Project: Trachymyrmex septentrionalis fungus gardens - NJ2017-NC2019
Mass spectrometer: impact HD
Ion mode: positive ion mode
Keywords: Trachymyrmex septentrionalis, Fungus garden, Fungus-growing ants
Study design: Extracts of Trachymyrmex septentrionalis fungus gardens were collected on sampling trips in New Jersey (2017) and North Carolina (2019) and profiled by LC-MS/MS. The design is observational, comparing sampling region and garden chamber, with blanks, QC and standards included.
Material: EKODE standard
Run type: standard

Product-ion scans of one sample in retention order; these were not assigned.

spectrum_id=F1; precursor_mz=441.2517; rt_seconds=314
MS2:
141.0730, 100%
241.1364, 23%
229.0596, 15%
385.1698, 13%
285.1273, 12%
341.1944, 5%
142.0757, 4%
242.1396, 3%
$$$$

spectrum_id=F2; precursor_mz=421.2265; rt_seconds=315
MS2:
421.2261, 100%
321.1317, 62%
146.9552, 38%
221.0352, 28%
203.0244, 12%
322.1362, 9%
141.0604, 6%
164.9684, 5%
114.0964, 4%
207.0753, 3%
419.1788, 3%
$$$$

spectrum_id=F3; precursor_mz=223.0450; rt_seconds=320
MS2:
208.9923, 100%
207.0123, 71%
190.9774, 70%
162.9451, 14%
196.9566, 13%
208.0128, 13%
169.0112, 12%
132.9867, 11%
209.9932, 10%
$$$$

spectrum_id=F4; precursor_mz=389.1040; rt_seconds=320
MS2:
225.0243, 100%
223.0447, 41%
299.0489, 29%
207.0115, 23%
226.0248, 18%
227.0213, 12%
167.0315, 11%
300.0491, 9%
149.0184, 9%
281.0375, 9%
224.0442, 8%
283.0164, 5%
301.0489, 5%
282.0378, 3%
$$$$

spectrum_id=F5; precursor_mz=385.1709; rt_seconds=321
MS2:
225.0248, 100%
223.0439, 38%
299.0485, 35%
385.1706, 34%
207.0126, 14%
383.1945, 13%
227.0039, 9%
149.0190, 8%
283.0154, 8%
281.0378, 8%
226.0269, 7%
349.2273, 4%
264.9951, 4%
$$$$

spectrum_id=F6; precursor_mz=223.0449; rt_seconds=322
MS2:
208.9918, 100%
207.0125, 47%
190.9804, 38%
208.0165, 14%
169.0101, 12%
214.9646, 10%
209.9950, 9%
195.9715, 9%
$$$$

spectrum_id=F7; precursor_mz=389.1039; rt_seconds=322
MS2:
225.0248, 100%
223.0445, 43%
299.0485, 42%
207.0132, 22%
226.0258, 21%
281.0376, 11%
224.0455, 11%
167.0304, 11%
227.0203, 9%
300.0482, 9%
149.0186, 8%
283.0205, 7%
284.9940, 5%
266.9834, 4%
$$$$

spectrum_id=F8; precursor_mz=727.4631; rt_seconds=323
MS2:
727.4628, 100%
$$$$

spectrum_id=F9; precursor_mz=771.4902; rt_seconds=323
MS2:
771.4892, 100%
$$$$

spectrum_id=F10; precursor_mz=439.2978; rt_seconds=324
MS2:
439.2970, 100%
361.2249, 24%
437.1884, 18%
421.2869, 15%
362.2376, 7%
422.2895, 7%
137.0677, 5%
379.2431, 4%
$$$$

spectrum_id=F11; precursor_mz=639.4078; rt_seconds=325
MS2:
639.4095, 100%
637.7020, 1%
385.1732, 1%
$$$$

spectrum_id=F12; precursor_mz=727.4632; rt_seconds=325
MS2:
727.4612, 100%
385.1709, 2%
216.9044, 1%
$$$$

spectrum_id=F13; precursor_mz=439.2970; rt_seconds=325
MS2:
439.2971, 100%
421.2883, 32%
361.2267, 25%
437.1940, 12%
422.2922, 12%
209.0558, 6%
362.2282, 6%
385.1701, 6%
379.2303, 5%
203.0418, 5%
$$$$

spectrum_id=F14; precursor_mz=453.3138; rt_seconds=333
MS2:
453.3139, 100%
435.3027, 28%
411.2646, 16%
436.3048, 9%
412.2616, 5%
275.1461, 4%
321.1891, 3%
375.2437, 3%
393.2526, 2%
437.3089, 2%
451.3384, 2%
322.1955, 2%
450.2844, 1%
394.2583, 1%
$$$$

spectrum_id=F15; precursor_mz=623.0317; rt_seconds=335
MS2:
623.0314, 100%
540.0039, 84%
477.9853, 32%
558.0148, 27%
475.9890, 20%
393.9625, 18%
455.9817, 17%
413.9705, 11%
415.9668, 10%
331.9424, 10%
541.0064, 9%
351.9493, 7%
289.9295, 6%
457.9775, 4%
$$$$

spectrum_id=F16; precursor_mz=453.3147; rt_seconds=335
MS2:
453.3127, 100%
451.3355, 75%
435.3018, 20%
375.2406, 12%
411.2616, 12%
436.3089, 12%
275.1455, 8%
433.3252, 7%
434.3194, 6%
393.2611, 6%
412.2671, 5%
$$$$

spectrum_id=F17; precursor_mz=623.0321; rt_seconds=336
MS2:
623.0317, 100%
540.0039, 84%
477.9843, 33%
558.0161, 28%
475.9904, 21%
393.9630, 19%
455.9827, 17%
413.9698, 12%
415.9657, 12%
331.9431, 10%
541.0072, 10%
351.9497, 7%
289.9294, 6%
457.9783, 4%
$$$$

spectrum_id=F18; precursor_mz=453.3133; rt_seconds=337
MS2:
451.3344, 100%
453.3145, 40%
433.3222, 22%
375.2441, 7%
435.3030, 6%
273.1690, 5%
436.3099, 5%
434.3189, 3%
275.1462, 3%
411.2720, 2%
412.2606, 2%
$$$$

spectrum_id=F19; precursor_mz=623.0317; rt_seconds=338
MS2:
623.0316, 100%
540.0036, 84%
477.9850, 35%
558.0142, 29%
475.9892, 19%
393.9630, 18%
455.9824, 17%
413.9694, 15%
415.9666, 13%
541.0078, 11%
331.9425, 9%
351.9494, 8%
289.9303, 6%
457.9769, 6%
$$$$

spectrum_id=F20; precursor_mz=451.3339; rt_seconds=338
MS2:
451.3336, 100%
433.3230, 34%
434.3254, 9%
375.2431, 8%
435.2998, 7%
273.1702, 6%
373.2583, 4%
411.2581, 4%
449.2848, 2%
319.2124, 2%
333.1969, 2%
436.3077, 2%
391.2676, 2%
376.2361, 2%
$$$$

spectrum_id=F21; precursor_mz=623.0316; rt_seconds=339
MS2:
623.0312, 100%
540.0038, 88%
477.9850, 34%
558.0147, 32%
475.9893, 21%
455.9828, 21%
393.9629, 20%
413.9703, 13%
415.9663, 12%
331.9431, 11%
541.0065, 10%
351.9496, 8%
289.9305, 7%
457.9801, 5%
$$$$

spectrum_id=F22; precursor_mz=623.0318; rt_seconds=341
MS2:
623.0320, 100%
540.0038, 90%
477.9846, 35%
558.0148, 31%
393.9633, 23%
475.9896, 19%
455.9829, 18%
413.9703, 15%
415.9663, 13%
331.9441, 13%
541.0063, 10%
351.9496, 8%
289.9297, 7%
457.9782, 7%
$$$$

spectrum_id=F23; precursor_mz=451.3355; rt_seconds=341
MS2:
451.3351, 100%
433.3210, 24%
434.3230, 8%
375.2472, 8%
373.2612, 7%
435.2972, 6%
$$$$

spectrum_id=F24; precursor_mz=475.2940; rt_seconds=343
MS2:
363.1631, 100%
307.0991, 88%
251.0300, 87%
364.1653, 24%
308.1007, 20%
252.0350, 10%
473.3256, 6%
309.1026, 5%
419.2264, 4%
365.1676, 4%
$$$$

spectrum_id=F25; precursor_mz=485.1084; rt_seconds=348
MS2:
485.1084, 100%
311.2408, 7%
225.0236, 5%
$$$$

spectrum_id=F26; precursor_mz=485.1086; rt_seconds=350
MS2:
485.1093, 100%
301.0500, 10%
225.0210, 8%
312.2542, 4%
311.2430, 4%
$$$$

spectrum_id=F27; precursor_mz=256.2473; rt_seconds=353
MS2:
256.2479, 100%
88.0405, 11%
102.0579, 9%
116.0763, 5%
158.1265, 4%
85.0661, 4%
$$$$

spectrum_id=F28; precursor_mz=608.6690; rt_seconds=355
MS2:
608.6715, 100%
352.3857, 18%
296.3199, 16%
591.6517, 6%
437.1852, 5%
353.3929, 4%
$$$$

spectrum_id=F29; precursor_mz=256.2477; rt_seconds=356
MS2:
256.2479, 100%
88.0411, 15%
158.1266, 6%
102.0584, 5%
116.0760, 4%
130.0940, 4%
144.1087, 4%
$$$$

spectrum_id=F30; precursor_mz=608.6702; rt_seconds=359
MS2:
608.6695, 100%
352.3867, 16%
296.3181, 16%
353.3878, 6%
591.6583, 5%
590.6700, 5%
$$$$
